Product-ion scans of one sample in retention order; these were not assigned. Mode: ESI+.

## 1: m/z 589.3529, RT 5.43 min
# M/Z,RelativeIntensity
289.142,999
120.955,276
214.254,264
341.127,198
172.942,195
290.145,128
571.367,127
306.170,100
509.313,100
136.922,96
257.148,96
289.180,96
284.186,91
288.916,91
291.147,89
323.113,89
320.217,87
190.954,85
122.954,83
527.321,83
325.267,81
493.390,81
208.960,76
245.080,76
359.127,72
555.348,72
529.317,66
285.191,62
286.199,55
553.550,55
491.303,45
113.132,32
221.157,32
221.213,26
270.904,23
290.917,23

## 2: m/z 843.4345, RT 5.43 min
# M/Z,RelativeIntensity
311.125,999
289.142,135
312.129,121
577.276,83
290.148,74
310.993,69
345.164,67
365.127,66
343.125,63
308.258,62
189.807,61
557.275,58
309.254,56
841.579,53
461.091,51
169.205,50
307.175,50
329.134,47
313.118,45
578.299,40
613.260,40
579.287,39
313.167,34
591.374,33
521.897,32
577.389,29
777.184,27
311.294,23
311.758,21

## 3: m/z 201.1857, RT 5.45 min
# M/Z,RelativeIntensity
201.182,999
76.073,422
177.979,396
103.075,389
176.970,363
183.183,305
163.144,266

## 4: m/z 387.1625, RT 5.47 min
# M/Z,RelativeIntensity
359.145,999
341.129,856
343.127,416
305.109,412
136.923,361
270.751,321
176.022,301
342.131,278
154.933,258
323.119,258
324.186,250
97.099,238
305.277,234
261.169,230
367.891,214
172.952,210
355.824,210
103.051,206
195.958,194
308.111,182
364.144,182
369.127,174
385.250,170
133.064,131
139.977,131
192.887,123
382.165,111
360.247,107
341.308,91
375.302,63
361.293,28
284.124,24

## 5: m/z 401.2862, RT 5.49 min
# M/Z,RelativeIntensity
401.285,999
305.265,337
151.093,207
300.127,110
107.068,100
89.060,99
125.135,95
256.135,81
306.264,81
352.759,81
221.139,75
364.224,74
193.924,70
187.026,69
293.145,69
399.127,64
151.035,63
399.262,63
241.125,61
396.161,61
179.129,60
258.172,60
397.155,56
154.934,55
254.144,55
371.238,52
317.264,47
396.217,42
215.257,39
224.091,31
306.762,28
374.747,20
305.833,17

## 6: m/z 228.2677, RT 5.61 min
# M/Z,RelativeIntensity
228.268,999
151.038,370
151.064,95
209.110,92
106.035,89
198.838,89
105.036,70
149.135,70
155.998,52

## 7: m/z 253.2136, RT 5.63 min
# M/Z,RelativeIntensity
253.215,999
93.067,249
211.098,214
165.131,183
111.116,163
164.103,159
251.007,86

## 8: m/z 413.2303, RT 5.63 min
# M/Z,RelativeIntensity
107.070,999
103.050,642
355.214,469
187.026,408
275.257,326
227.200,181
356.220,111
108.073,82
276.260,68
275.323,62
186.915,54
353.139,49
104.055,48
293.210,47
105.052,45
187.062,44
258.265,42
93.065,42
127.151,41
113.132,39
277.217,37
197.173,36
354.314,36
185.826,36
357.201,36
317.261,35
296.018,34
228.204,33
174.033,31
369.176,31
189.019,31
335.304,30
205.039,29
354.235,28
89.057,28
110.062,26

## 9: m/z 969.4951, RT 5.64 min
# M/Z,RelativeIntensity
579.358,999
253.215,561
385.157,502
367.146,478
809.575,423
333.168,376
287.188,364
580.362,302
349.137,300
581.360,257
334.165,233
289.199,200
503.435,176
376.960,166
643.349,166
399.177,159
485.447,152
261.174,143
366.785,138
269.175,136
243.162,133
368.153,131
225.150,126
350.187,121
579.598,121
809.417,121
369.100,117
504.420,117
305.196,109
809.112,109
258.244,107
810.582,107
464.410,102
353.132,100
355.148,100
612.556,100

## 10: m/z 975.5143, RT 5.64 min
# M/Z,RelativeIntensity
355.153,999
585.372,248
665.334,128
587.377,122
253.218,119
356.153,109
583.361,100
962.812,100
273.167,97
582.373,97
564.393,94
507.263,89
226.170,88
254.217,88
371.135,88
333.169,83
370.166,82
399.166,82
579.375,82
357.140,80
367.141,76
584.346,76
796.590,76
609.421,74
644.340,72
248.258,71
313.195,71
681.341,71
586.367,68
566.372,66
275.191,65
385.161,65
605.306,65
647.321,65
810.571,65
293.196,63

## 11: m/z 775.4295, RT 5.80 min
# M/Z,RelativeIntensity
341.266,999
421.223,564
342.269,284
422.228,137
319.287,54
336.314,53
343.270,51
309.043,40
171.205,39
337.317,38
320.289,34
691.472,33
290.151,32
300.333,32
280.993,30
378.274,30
296.761,28
300.289,28
344.349,28
341.224,27
354.995,27
361.263,27
441.225,27
303.290,26
335.166,26
342.216,26
306.000,23
343.173,23
344.258,23
419.298,23
424.211,23
692.487,23
333.261,22
440.233,22
321.336,21
341.132,21

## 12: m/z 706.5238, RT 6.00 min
# M/Z,RelativeIntensity
242.283,999
706.522,353
385.291,332
243.287,260
386.294,106
465.245,97
369.160,68
387.295,40
259.288,31
203.111,30
383.795,30
288.919,29
607.577,26
92.889,25
195.956,25
260.182,25
468.713,25
687.380,25
205.010,24
572.736,24
202.013,24
239.996,23
239.184,23
211.934,22
213.982,22
197.224,21
465.310,21
466.254,21
339.152,21
387.379,21
493.425,21
704.624,21

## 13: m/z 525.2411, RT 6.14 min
# M/Z,RelativeIntensity
525.241,999
445.285,361
331.214,123
243.163,101
401.254,97
233.066,72
446.285,60
189.043,53
375.241,53
419.270,52
133.088,51
447.285,49
223.137,43
287.186,43
269.176,40
262.173,39
313.200,39
357.230,37
241.143,37
443.293,36
442.111,34
269.182,32
225.150,32
159.032,31
236.086,31
359.301,31
273.240,30
259.173,30
462.395,30
207.048,28
234.070,28
280.187,28
314.209,27
290.192,26
377.246,26
371.242,25

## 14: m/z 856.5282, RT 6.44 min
# M/Z,RelativeIntensity
776.570,999
777.566,698
781.520,471
501.244,324
778.595,262
177.109,197
133.085,169
495.220,167
265.166,152
495.379,145
522.406,140
257.240,122
760.553,120
772.923,112
134.898,110
169.193,110
759.523,107
170.202,105
776.724,105
759.543,102
517.144,97
489.314,92
443.211,87
502.270,87
591.374,87
759.555,87
776.649,87
778.012,87
776.154,85
371.212,82
389.342,82
592.361,82
213.218,80
777.661,77
779.563,77
385.191,75

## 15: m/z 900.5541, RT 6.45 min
# M/Z,RelativeIntensity
820.593,999
346.239,818
821.598,503
825.549,382
613.486,367
133.084,360
211.037,242
257.253,238
308.250,223
347.242,223
177.110,216
161.124,208
281.242,197
485.281,189
899.000,189
818.709,185
822.616,185
809.016,182
826.535,178
117.087,166
269.268,166
469.083,163
260.272,155
383.231,151
505.296,151
564.465,148
268.259,144
474.295,140
197.227,136
178.120,132
615.492,129
684.371,129
348.241,125
614.492,125
819.693,125
415.257,121

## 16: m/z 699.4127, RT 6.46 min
# M/Z,RelativeIntensity
281.245,999
361.201,232
282.248,110
283.247,36
605.418,36
363.195,26
223.074,24
299.256,24
188.230,23
130.116,23
362.202,22
342.142,21
619.430,21

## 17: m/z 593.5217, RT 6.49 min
# M/Z,RelativeIntensity
308.255,999
309.257,279
517.373,112
512.419,94
591.413,90
133.084,76
259.262,54
495.406,49
177.113,45
197.226,37
213.218,35
513.422,30
513.489,30
99.113,29
448.375,28
511.792,28
305.771,27
307.246,26
286.277,25
308.205,25
495.482,25
155.180,24
309.379,24
511.399,24
591.501,24
310.257,23
495.372,23
127.143,22
301.272,22
305.743,22
327.200,22
335.192,22
85.098,21
141.165,21
319.290,21
397.176,21

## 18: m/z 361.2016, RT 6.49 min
# M/Z,RelativeIntensity
281.244,999
282.250,128
97.103,102
250.088,69
286.273,66
283.254,62
359.207,55
254.094,52
211.202,46
279.296,35
277.297,34
283.288,32
278.974,31
298.023,24

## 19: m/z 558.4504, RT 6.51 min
# M/Z,RelativeIntensity
286.274,999
286.308,701
268.265,449
269.260,310
287.277,277
421.351,249
321.218,236
474.325,216
477.335,216
99.113,204
296.953,204
273.189,192
289.163,188
287.322,184
556.441,175
133.092,167
283.167,159
283.261,159
384.193,155
475.359,155
286.795,151
317.261,151
288.275,143
284.842,135
474.356,130
151.152,126
452.142,114
301.268,77
286.879,73
106.000,69
286.717,61
286.768,41

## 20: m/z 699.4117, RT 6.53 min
# M/Z,RelativeIntensity
281.245,999
361.202,149
282.249,141
619.436,76
362.203,75
620.437,36
277.289,30
276.287,24
277.336,22
133.083,21
264.251,21

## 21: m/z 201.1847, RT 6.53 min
# M/Z,RelativeIntensity
201.187,999
97.066,495
83.084,285
157.045,272
159.112,263
111.080,232
127.108,215
76.075,210
184.180,206
143.096,175
131.109,171

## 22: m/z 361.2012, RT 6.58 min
# M/Z,RelativeIntensity
281.247,999
282.248,237
90.065,113
163.079,109
195.124,109
250.084,107
141.092,103
133.087,98
175.111,94
284.772,84
280.900,80
185.077,69
281.694,54
359.199,52
283.244,38
177.105,34

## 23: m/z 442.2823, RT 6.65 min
# M/Z,RelativeIntensity
107.070,999
187.027,560
303.290,559
383.245,486
384.248,95
205.037,53
304.292,50
89.058,43
188.030,39
189.025,32
422.683,31
303.334,30
285.057,30
315.193,28
422.206,28
296.182,25
387.136,25
108.073,25
316.228,25
155.173,23
128.148,23
186.016,23
107.103,22
139.897,22
213.224,22
290.215,22
271.189,22
141.162,21
113.130,21
363.305,21
423.191,21
440.195,21
364.322,20

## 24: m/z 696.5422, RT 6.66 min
# M/Z,RelativeIntensity
314.306,999
315.308,253
297.280,146
296.299,114
481.298,55
298.278,51
619.437,51
614.489,50
312.293,50
316.314,35
303.182,34
91.072,33
615.485,33
313.282,32
294.348,31
303.290,31
273.193,29
597.459,29
170.153,28
174.157,27
401.342,27
148.044,26
297.241,26
76.075,25
317.353,25
221.219,25
383.324,24
97.101,24
174.976,24
189.145,23
616.485,23
89.059,22
254.176,22
304.000,21
620.454,21
211.754,21

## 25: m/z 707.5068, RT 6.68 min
# M/Z,RelativeIntensity
325.272,999
326.275,218
405.230,116
628.467,63
327.275,58
303.286,50
324.272,38
350.876,36
326.351,27
320.314,27
324.247,27
695.535,25
177.108,25
326.208,24
338.077,24
305.294,24
214.809,23
323.191,23
251.168,22
318.055,22
481.293,22
240.921,21
325.192,21
304.298,20
352.285,20
387.317,20

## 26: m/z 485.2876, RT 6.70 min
# M/Z,RelativeIntensity
107.071,999
103.051,991
347.316,885
303.289,571
187.027,537
383.243,490
151.095,333
133.087,328
108.076,305
384.251,289
423.235,219
347.406,191
265.251,183
443.777,178
188.031,175
479.321,163
294.713,160
265.290,155
231.057,152
304.294,152
89.065,147
425.188,145
175.089,142
280.177,134
385.253,134
407.334,134
101.070,129
348.319,126
465.255,124
391.337,111
99.115,108
266.171,108
383.344,108
422.356,103
129.000,98
285.272,93

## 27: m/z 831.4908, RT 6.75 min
# M/Z,RelativeIntensity
369.297,999
449.254,513
370.303,336
450.254,133
827.564,97
133.087,74
297.213,69
99.058,61
370.362,57
364.345,55
213.901,54
235.188,54
340.327,50
401.263,50
317.254,49
451.244,49
444.296,48
828.594,47
323.288,46
369.200,46
371.002,46
467.251,46
754.496,46
404.315,45
185.079,44
348.324,44
372.300,44
404.051,41
739.376,41
366.344,40
365.339,37
453.165,34
347.329,32
828.561,32
446.759,31
301.202,30

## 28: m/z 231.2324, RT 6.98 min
# M/Z,RelativeIntensity
113.129,999
169.197,699
85.103,539
86.104,460
99.113,424
127.149,380
85.060,362
154.067,274

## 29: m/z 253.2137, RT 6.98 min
# M/Z,RelativeIntensity
253.217,999
172.984,339
177.171,316
236.147,299
210.123,253
235.137,201
112.968,132

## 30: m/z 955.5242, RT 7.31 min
# M/Z,RelativeIntensity
955.525,999
854.590,651
836.600,296
835.571,257
855.584,246
853.570,224
539.146,208
413.331,178
589.409,178
875.688,175
545.726,153
935.540,148
515.261,145
877.664,145
471.209,142
505.765,142
628.344,137
781.414,137
309.288,134
235.073,131
499.348,129
751.115,129
824.442,129
310.821,126
780.425,126
413.214,123
479.387,123
283.110,120
859.921,118
383.239,115
543.346,115
877.623,115
906.497,112
947.753,110
703.728,107
872.237,107

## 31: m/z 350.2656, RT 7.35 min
# M/Z,RelativeIntensity
350.267,999
152.102,568
291.901,522
185.115,467
334.311,467
328.067,394
333.298,394
295.085,385
340.317,367
215.996,358
346.151,266
267.083,55

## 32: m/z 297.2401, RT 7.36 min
# M/Z,RelativeIntensity
297.240,999
229.185,312
257.246,290
228.989,282
79.051,243
256.272,235
149.094,230
257.183,226
117.100,201
189.126,184
275.142,166
147.119,162
230.846,162
256.164,145
261.078,128
276.741,128
89.965,26

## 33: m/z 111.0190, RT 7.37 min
# M/Z,RelativeIntensity
87.002,999
106.016,418
93.040,342
98.010,342
101.015,337
88.002,261

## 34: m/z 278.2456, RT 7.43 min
# M/Z,RelativeIntensity
278.247,999
191.930,116
176.965,111
275.166,103
213.924,96
194.941,92
237.907,81
191.089,79
108.075,77
218.044,69
243.037,64
276.255,64
192.813,32
271.809,32
192.951,26

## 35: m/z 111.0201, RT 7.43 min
# M/Z,RelativeIntensity
97.012,999
99.011,740
100.139,419

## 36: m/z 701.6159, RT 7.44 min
# M/Z,RelativeIntensity
362.301,999
363.307,403
292.020,187
514.282,176
387.857,174
422.957,162
640.406,160
343.136,157
362.349,157
428.203,157
537.122,148
606.414,143
564.385,140
229.926,137
373.276,134
410.986,134
605.405,134
461.694,129
365.141,123
649.058,123
326.122,115
555.986,109
487.246,106
411.217,104
457.084,95
496.150,95
563.219,95
270.876,90
560.735,84
543.110,81
699.442,76
488.866,73
364.319,70
310.293,67
641.347,53
200.794,48

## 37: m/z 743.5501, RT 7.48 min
# M/Z,RelativeIntensity
743.550,999
89.061,561
134.094,476
177.109,434
329.298,393
221.137,339
378.815,294
411.212,287
133.083,284
412.225,280
117.091,274
353.216,253
327.204,243
161.117,229
285.278,226
336.241,226
113.059,222
547.332,222
310.191,215
329.322,212
461.391,212
371.224,209
655.501,202
136.162,198
134.866,192
197.221,192
113.133,188
369.296,188
414.869,188
485.260,188
128.148,185
332.866,185
542.346,185
326.276,181
443.208,181
665.364,181

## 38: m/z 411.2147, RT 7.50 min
# M/Z,RelativeIntensity
411.214,999
331.255,166
142.939,125
149.138,94
193.194,94
121.100,85
363.345,82
288.130,81
123.115,72
392.302,70
377.729,68
89.057,67
356.661,67
364.316,67
224.121,64
97.989,63
226.257,61
300.272,59
274.882,57
310.279,57
231.203,56
95.082,51
355.247,50
409.275,50
272.261,48
391.369,44
301.151,42
217.187,37
368.803,23

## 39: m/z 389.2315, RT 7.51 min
# M/Z,RelativeIntensity
309.276,999
149.021,139
310.283,134
387.248,114
303.169,103
191.870,92
207.017,92
311.274,85
311.302,56
309.222,38
343.140,29

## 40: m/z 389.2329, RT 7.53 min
# M/Z,RelativeIntensity
309.275,999
310.277,756
293.180,306
284.256,301
317.156,288
149.029,261
283.258,220
387.294,211
121.146,203
307.240,175
347.911,162
387.262,103
278.785,81
311.660,40

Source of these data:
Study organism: Homo sapiens
Acquired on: maXis
Study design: Personal beauty products brought in by volunteers were analysed by LC-MS/MS to catalogue ingredients that later appear on skin. The products were sampled before the study (T0) and when volunteers returned to their normal routine (weeks 7-9). Each run is one product from one volunteer.
Sample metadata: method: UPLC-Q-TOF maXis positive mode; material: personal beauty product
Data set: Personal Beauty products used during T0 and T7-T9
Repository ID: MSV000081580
